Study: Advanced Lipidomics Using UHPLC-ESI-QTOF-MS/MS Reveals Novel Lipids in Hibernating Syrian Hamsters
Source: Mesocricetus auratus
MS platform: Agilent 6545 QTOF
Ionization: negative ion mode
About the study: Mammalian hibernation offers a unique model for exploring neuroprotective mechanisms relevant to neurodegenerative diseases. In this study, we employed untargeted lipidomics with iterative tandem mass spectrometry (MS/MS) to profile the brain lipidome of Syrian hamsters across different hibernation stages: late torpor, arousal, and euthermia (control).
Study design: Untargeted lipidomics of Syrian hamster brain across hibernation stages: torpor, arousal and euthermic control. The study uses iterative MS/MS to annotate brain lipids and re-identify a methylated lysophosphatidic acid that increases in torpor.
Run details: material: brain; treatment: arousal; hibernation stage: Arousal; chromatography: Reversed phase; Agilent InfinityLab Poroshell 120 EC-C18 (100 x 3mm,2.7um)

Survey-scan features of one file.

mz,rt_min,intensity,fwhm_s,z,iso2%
857.518,5.99,9.7e4,5,1,11
939.520,5.99,8.6e3,4,1,17
793.501,6.01,9.0e3,5,1,16
473.384,6.12,4.1e4,5,1,5
883.534,6.14,4.7e4,6,1,13
100.933,6.15,2.3e4,187,-,-
1544.868,6.16,2.0e4,5,1,36
801.942,6.16,8.4e3,5,2,-
745.502,6.17,8.8e3,5,1,16
769.502,6.19,2.9e4,5,1,13
795.517,6.33,1.3e4,6,1,14
822.541,6.34,1.3e5,5,1,13
353.342,6.44,1.4e4,7,1,-
806.547,6.58,3.3e5,6,1,14
888.548,6.59,9.3e3,5,1,-
835.534,6.92,2.5e4,8,1,14
909.549,6.95,1.3e4,6,1,20
808.561,7.03,4.2e4,6,1,16
568.494,7.09,1.6e4,8,1,8
861.549,7.10,1.0e4,7,-,-
761.581,7.15,3.2e4,9,1,12
367.357,7.17,2.7e4,7,1,4
967.552,7.18,1.5e4,5,1,17
480.325,7.21,1.2e4,13,1,-
579.393,7.21,8.6e3,16,1,-
659.467,7.22,8.8e3,5,1,14
596.472,7.23,7.1e4,5,1,10
775.511,7.23,3.1e4,5,1,-
933.548,7.23,1.6e4,4,1,15
885.551,7.24,1.1e6,4,1,14
747.520,7.24,5.1e5,4,1,9
856.511,7.24,6.5e4,9,1,14
821.541,7.24,4.2e4,5,1,18
1020.516,7.24,1.1e4,9,-,-
122.969,7.25,2.2e5,7,-,-
820.559,7.25,3.8e4,5,-,-
453.352,7.25,3.1e4,4,1,5
277.184,7.25,2.2e4,7,1,5
311.168,7.25,2.1e4,6,1,-
339.199,7.25,1.5e4,6,1,7
305.215,7.25,1.4e4,8,1,7
818.533,7.25,1.1e4,5,1,-
123.968,7.25,1.1e4,7,-,-
498.358,7.25,8.7e3,6,-,-
834.531,7.26,5.8e5,6,1,16
938.514,7.26,3.6e4,8,1,15
325.184,7.26,2.5e4,6,1,7
499.355,7.26,1.9e4,6,1,5
291.199,7.26,1.8e4,8,1,-
760.514,7.27,1.3e5,5,1,9
764.544,7.27,1.3e4,6,1,-
782.495,7.28,1.4e4,9,1,-
826.583,7.28,1.0e4,4,1,14
776.540,7.28,9.8e3,4,1,42
152.992,7.28,8.6e3,8,-,-
118.924,7.29,2.9e4,10,-,-
479.323,7.30,3.8e4,12,-,-
832.548,7.31,9.2e3,7,1,-
735.540,7.35,1.2e4,5,1,16
594.510,7.38,1.2e5,6,1,8
534.488,7.38,9.5e3,6,1,9
946.578,7.39,9.6e3,7,1,18
864.575,7.40,3.9e4,7,1,15
773.533,7.44,2.1e4,10,1,13
797.533,7.49,2.5e4,6,1,14
787.596,7.49,1.4e4,7,1,16
790.560,7.51,7.4e4,8,1,11
872.562,7.52,1.6e4,8,-,-
786.528,7.53,4.4e4,14,1,-
808.510,7.53,1.0e4,14,1,-
784.549,7.58,1.2e4,8,1,-
926.513,7.61,8.8e3,7,1,17
762.508,7.62,2.1e5,6,1,10
808.548,7.62,1.3e4,6,1,-
844.510,7.63,2.7e4,7,1,15
810.528,7.68,1.4e4,16,-,-
850.571,7.68,4.8e4,7,1,15
922.578,7.72,1.4e4,8,1,16
840.576,7.73,6.9e4,7,1,14
876.587,7.78,4.2e4,7,1,16
788.523,7.79,4.1e4,8,1,-
866.590,7.92,1.0e4,9,1,16
816.575,7.93,4.0e4,9,1,14
898.578,7.93,9.0e3,10,1,20
714.507,7.94,1.2e4,8,1,13
738.508,7.95,1.3e5,7,1,10
820.510,7.96,2.0e4,8,1,15
687.496,7.96,1.9e4,7,1,13
795.529,7.98,1.4e4,7,1,19
834.576,8.03,6.4e4,7,1,14
876.586,8.03,1.2e4,7,1,22
902.602,8.09,2.0e4,7,1,19
860.592,8.11,3.8e4,7,1,16
846.525,8.16,1.2e4,9,1,18
764.523,8.17,6.9e4,9,1,11
821.544,8.19,2.1e4,9,1,18
119.036,8.23,1.1e4,124,-,-
852.587,8.32,1.6e4,8,1,21
878.602,8.40,1.0e4,8,1,20
740.522,8.41,8.6e3,10,1,13
473.400,8.42,1.6e5,10,1,5
768.554,8.42,1.1e4,10,1,14
886.608,8.46,4.6e4,7,1,17
746.513,8.47,1.2e5,8,1,10
828.515,8.47,1.8e4,8,1,15
863.564,8.59,1.9e4,10,1,22
890.602,8.62,1.3e4,9,1,-
940.000,8.62,2.3e4,95,-,-
118.924,8.66,1.4e4,58,-,-
772.528,8.68,4.6e4,10,1,14
836.592,8.69,3.3e4,8,1,16
884.607,8.72,1.1e4,8,-,-
778.560,8.72,5.0e4,7,1,37
828.599,8.72,3.4e4,7,1,13
808.592,8.72,1.6e4,7,1,12
742.584,8.73,1.7e5,8,1,10
805.579,8.73,8.0e4,7,1,14
802.604,8.73,3.5e4,8,1,14
856.576,8.73,1.5e4,8,1,17
788.586,8.73,8.5e3,7,1,-
862.607,8.76,1.5e4,8,1,21
748.528,8.82,9.5e3,8,1,16
599.500,8.88,8.2e4,7,1,8
572.481,8.89,3.4e4,7,1,33
650.497,8.89,3.0e4,8,1,9
804.515,8.89,1.1e4,7,1,16
596.527,8.90,4.0e5,8,1,7
622.519,8.90,1.7e4,8,1,10
536.504,8.91,3.0e4,8,1,7
722.513,8.92,7.3e4,10,1,9
698.512,8.96,8.5e3,13,1,-
953.617,8.97,1.4e4,7,1,16
789.613,8.98,2.5e5,8,1,10
871.615,8.98,3.7e4,7,1,13
775.548,8.98,1.4e4,9,1,-
838.559,9.01,1.0e4,13,1,-
875.583,9.07,2.4e4,12,1,7
792.577,9.10,3.5e5,10,1,-
874.580,9.11,5.2e4,12,-,-
748.529,9.12,1.4e5,10,1,10
956.581,9.13,1.4e4,13,1,-
830.530,9.17,8.9e3,10,1,-
788.544,9.18,4.5e4,14,1,-
892.606,9.27,1.6e4,8,1,-
762.564,9.27,8.6e3,10,1,-
786.610,9.29,5.7e4,9,1,14
726.588,9.29,1.4e4,9,1,13
648.535,9.30,1.3e4,13,1,10
625.516,9.31,3.0e4,12,1,9
676.512,9.32,2.7e4,12,1,11
598.496,9.33,2.2e4,12,1,35
622.543,9.34,1.5e6,9,1,8
562.520,9.34,6.5e4,9,1,7
818.593,9.37,6.2e5,14,1,12
1578.167,9.37,1.3e4,11,1,52
122.969,9.39,2.3e4,30,-,-
900.594,9.41,6.8e4,18,1,-
902.600,9.43,9.4e3,18,1,-
766.538,9.44,2.3e4,8,1,13
982.597,9.48,1.6e4,20,1,-
790.540,9.60,3.3e5,10,1,12
954.544,9.60,1.0e4,11,1,19
872.542,9.61,3.7e4,10,1,-
878.603,9.62,7.3e4,8,1,17
907.624,9.63,8.6e3,8,-,-
904.620,9.66,2.1e5,8,1,16
844.606,9.67,3.1e4,16,1,14
598.541,9.68,9.0e3,9,-,-
716.523,9.73,6.7e4,10,1,11
798.526,9.73,1.1e4,11,1,13
605.478,9.74,1.1e4,9,1,10
868.606,9.77,3.4e4,10,1,16
791.627,9.90,8.9e3,9,-,-
743.542,9.98,4.1e4,12,1,5
824.543,9.98,1.8e4,11,-,-
742.539,10.01,9.4e4,12,-,-
610.540,10.09,3.0e4,9,1,10
766.540,10.10,2.8e5,11,1,10
862.608,10.11,4.9e4,9,1,18
848.542,10.11,3.9e4,11,1,15
930.544,10.11,1.3e4,13,1,-
888.625,10.14,5.5e5,10,1,18
791.600,10.18,1.1e4,8,1,18
788.625,10.19,2.0e4,10,1,13
814.619,10.19,9.2e3,8,1,13
789.572,10.47,1.4e4,10,1,14
880.618,10.49,5.0e4,10,1,16
118.924,10.53,1.5e4,87,-,-
906.634,10.54,2.4e4,10,1,20
940.000,10.56,2.2e4,95,1,-
750.543,10.71,2.5e4,11,1,12
100.967,10.71,3.1e4,137,-,-
815.588,10.81,1.9e4,15,1,15
856.546,10.83,1.7e4,11,1,-
774.544,10.85,1.1e5,10,1,-
893.622,10.88,8.7e3,12,1,19
699.520,10.97,1.4e4,13,-,-
864.623,11.01,2.8e4,9,1,-
776.559,11.03,4.3e4,13,1,12
804.611,11.04,1.7e4,15,-,-
890.640,11.06,1.6e5,8,1,16
700.528,11.06,7.4e4,10,1,8
782.531,11.07,1.2e4,10,-,-
852.615,11.15,1.1e4,8,1,18
884.607,11.16,2.6e4,7,1,22
806.592,11.16,1.0e5,7,1,40
830.636,11.16,7.4e4,7,1,-
912.638,11.16,1.8e4,7,1,17
930.597,11.16,1.4e4,7,1,23
816.617,11.16,1.1e4,7,1,14
855.633,11.16,1.1e4,7,-,-
902.566,11.16,9.6e3,7,1,24
770.616,11.17,3.2e5,7,1,11
833.611,11.17,1.7e5,7,1,14
836.623,11.17,2.5e4,7,1,13
792.554,11.18,2.3e4,6,1,13
1498.165,11.21,1.1e4,5,1,47
859.627,11.22,1.1e5,5,1,15
832.608,11.22,7.5e4,5,-,-
856.642,11.22,6.7e4,9,1,13
882.646,11.22,3.3e4,5,1,16
862.639,11.22,1.6e4,5,1,-
910.623,11.22,1.4e4,5,1,-
956.612,11.22,9.0e3,4,1,25
796.631,11.23,2.6e5,5,1,12
938.653,11.23,1.1e4,7,1,20
1524.180,11.24,1.6e4,4,1,43
725.533,11.24,1.3e4,7,-,-
726.545,11.25,3.6e5,8,1,10
902.639,11.25,1.5e4,5,1,20
808.547,11.26,5.1e4,9,1,11
876.623,11.26,1.6e4,5,1,-
890.549,11.27,1.6e4,11,1,-
750.545,11.28,2.1e5,6,1,10
832.547,11.29,3.2e4,6,1,19
1130.078,11.30,1.0e4,4,1,34
724.518,11.30,9.5e3,7,-,-
624.560,11.31,4.5e6,7,1,11
564.536,11.31,2.9e5,6,1,7
848.807,11.31,1.8e4,6,1,17
820.776,11.31,1.3e4,6,1,17
914.549,11.31,9.4e3,7,1,-
627.535,11.31,3.5e5,7,1,8
650.552,11.31,5.6e4,7,1,-
649.555,11.31,1.1e4,8,-,-
600.513,11.32,2.1e5,6,1,32
678.529,11.32,1.4e5,7,1,8
112.985,11.32,1.1e4,35,-,-
817.644,11.36,6.5e4,5,1,12
899.646,11.36,1.3e4,6,1,15
675.520,11.37,8.7e4,6,1,10
902.610,11.39,4.5e4,5,1,14
984.613,11.39,1.6e4,5,1,16
820.608,11.40,2.1e5,5,1,11
776.559,11.40,1.3e4,6,1,-
894.633,11.41,1.1e4,4,1,88
796.630,11.42,7.7e4,5,1,12
856.651,11.42,1.6e4,5,1,-
832.607,11.42,1.2e4,5,1,40
859.626,11.43,1.4e4,4,1,19
858.623,11.44,1.2e4,4,-,-
822.645,11.45,9.0e4,4,1,13
882.666,11.45,1.9e4,4,1,18
817.616,11.46,1.6e4,4,1,18
817.579,11.46,9.6e3,14,-,-
814.641,11.47,9.6e4,4,1,13
754.619,11.47,2.2e4,4,1,11
790.596,11.47,1.4e4,4,1,37
701.536,11.48,1.4e5,5,1,10
768.554,11.48,1.2e4,4,1,15
816.576,11.49,1.9e4,15,-,-
780.634,11.50,9.5e3,4,1,19
846.624,11.51,5.3e5,7,1,13
906.635,11.51,1.0e5,4,1,16
840.656,11.51,4.2e4,4,1,15
718.538,11.51,9.2e3,4,1,12
650.573,11.51,3.3e5,4,1,8
794.570,11.51,1.5e5,4,1,11
928.626,11.51,9.1e4,8,1,14
704.544,11.51,1.2e4,6,1,10
876.572,11.51,1.2e4,5,1,18
590.551,11.51,1.1e4,5,1,11
1010.628,11.52,2.3e4,9,1,17
465.306,11.52,1.8e4,39,1,-
651.520,11.52,1.7e4,4,1,-
653.547,11.52,1.4e4,6,1,12
529.461,11.53,3.1e4,5,1,7
842.592,11.55,2.1e4,17,1,17
872.638,11.56,3.7e4,5,-,-
676.587,11.56,1.2e4,4,1,13
772.631,11.58,1.9e5,4,1,10
832.651,11.58,4.9e4,4,1,-
808.607,11.58,4.3e4,4,1,40
423.419,11.58,1.9e4,9,1,6
914.653,11.58,1.2e4,4,1,-
886.622,11.58,1.1e4,4,1,-
744.555,11.59,2.0e5,4,1,8
851.591,11.59,1.8e4,3,1,-
908.560,11.59,1.1e4,4,1,16
835.626,11.60,4.8e4,4,1,19
775.596,11.60,4.0e4,4,1,15
826.557,11.60,3.1e4,4,1,12
798.646,11.60,8.9e4,4,1,12
858.665,11.60,2.6e4,4,1,14
861.641,11.60,2.5e4,4,-,-
834.623,11.60,2.4e4,4,-,-
916.655,11.60,1.8e4,3,1,20
714.543,11.60,1.1e4,4,1,11
877.607,11.60,9.9e3,3,1,22
890.641,11.61,4.6e5,3,1,17
677.536,11.61,1.1e4,9,1,13
459.325,11.61,1.1e4,27,-,-
972.641,11.61,9.9e3,3,1,-
626.572,11.62,1.4e5,3,1,8
776.559,11.62,2.3e4,3,-,-
629.547,11.62,9.6e3,4,1,-
770.570,11.63,8.3e4,4,1,11
866.672,11.63,5.1e4,4,1,14
752.559,11.63,3.4e4,15,1,-
869.648,11.63,2.0e4,4,-,-
852.574,11.63,1.6e4,3,1,17
842.624,11.63,1.4e4,3,1,-
806.650,11.63,1.3e4,4,1,-
852.647,11.63,1.1e4,4,1,22
784.630,11.64,1.0e5,3,1,12
820.607,11.64,2.7e4,4,1,37
844.648,11.64,2.4e4,4,-,-
926.652,11.64,8.5e3,4,1,-
870.665,11.65,5.8e4,4,1,-
848.626,11.65,4.0e4,4,1,11
284.266,11.65,3.8e4,29,-,-
810.647,11.65,2.6e5,4,1,12
873.642,11.65,7.7e4,4,1,13
952.670,11.65,1.6e4,4,1,21
924.639,11.65,1.2e4,4,1,-
740.558,11.65,1.1e4,5,1,-
801.609,11.66,8.7e4,4,1,12
804.584,11.66,2.0e4,4,1,15
777.564,11.66,1.6e4,6,-,-
283.263,11.67,2.4e5,29,-,-
908.650,11.67,1.0e5,3,1,17
407.280,11.69,1.8e4,43,-,-
623.572,11.70,2.9e4,5,1,12
816.657,11.70,1.5e5,3,1,12
638.572,11.70,1.3e5,3,1,7
819.635,11.70,6.8e4,3,1,14
792.612,11.70,4.3e4,3,1,39
756.635,11.70,3.2e4,3,1,11
824.661,11.70,2.6e4,4,1,-
641.546,11.70,1.8e4,3,1,10
898.658,11.70,1.3e4,3,1,26
884.683,11.70,8.7e3,3,1,-
920.649,11.71,1.0e4,3,1,-
842.671,11.72,4.2e4,3,1,14
845.653,11.72,1.7e4,4,-,-
782.650,11.72,8.5e3,3,1,-
892.656,11.73,2.2e5,2,1,16
141.016,11.73,2.3e4,16,1,-
469.302,11.73,9.5e3,27,1,-
409.276,11.74,3.5e4,19,1,9
683.525,11.74,2.7e4,3,1,-
836.658,11.74,1.1e4,3,1,-
817.604,11.75,4.6e4,3,1,-
820.580,11.75,1.4e4,4,1,22
118.923,11.75,9.6e3,13,-,-
752.560,11.75,1.8e4,3,-,-
854.672,11.76,3.5e4,3,1,14
529.463,11.77,2.2e6,4,1,7
778.577,11.77,3.5e5,3,1,11
860.578,11.77,6.6e4,3,1,13
843.619,11.77,5.2e4,4,1,-
709.541,11.77,3.4e4,3,1,12
942.582,11.77,2.4e4,3,1,16
857.650,11.77,1.5e4,3,-,-
830.626,11.77,1.5e4,4,1,-
100.933,11.78,2.6e4,15,-,-
819.576,11.78,9.0e3,3,-,-
664.587,11.80,2.1e4,3,1,13
702.543,11.80,1.5e4,3,-,-
868.687,11.80,1.1e4,3,1,-
822.622,11.80,1.5e4,2,1,-
690.603,11.80,9.5e3,3,1,13
467.302,11.81,9.0e4,42,1,-
810.563,11.81,6.8e4,2,1,10
786.645,11.81,4.3e4,3,1,12
812.661,11.81,2.7e4,3,1,-
892.566,11.81,2.2e4,2,1,13
849.641,11.81,1.6e4,2,1,19
846.664,11.81,1.3e4,2,1,-
869.636,11.81,9.1e3,3,-,-
848.638,11.81,8.8e3,2,-,-
728.560,11.82,5.6e5,3,1,9
727.552,11.82,1.8e5,3,-,-
659.524,11.82,1.2e4,3,1,-
1528.213,11.84,5.7e4,2,1,45
627.519,11.84,3.5e4,4,1,9
824.664,11.85,3.0e6,3,1,14
798.647,11.85,1.3e6,3,1,13
884.684,11.85,6.8e5,3,1,15
754.576,11.85,3.5e5,5,1,9
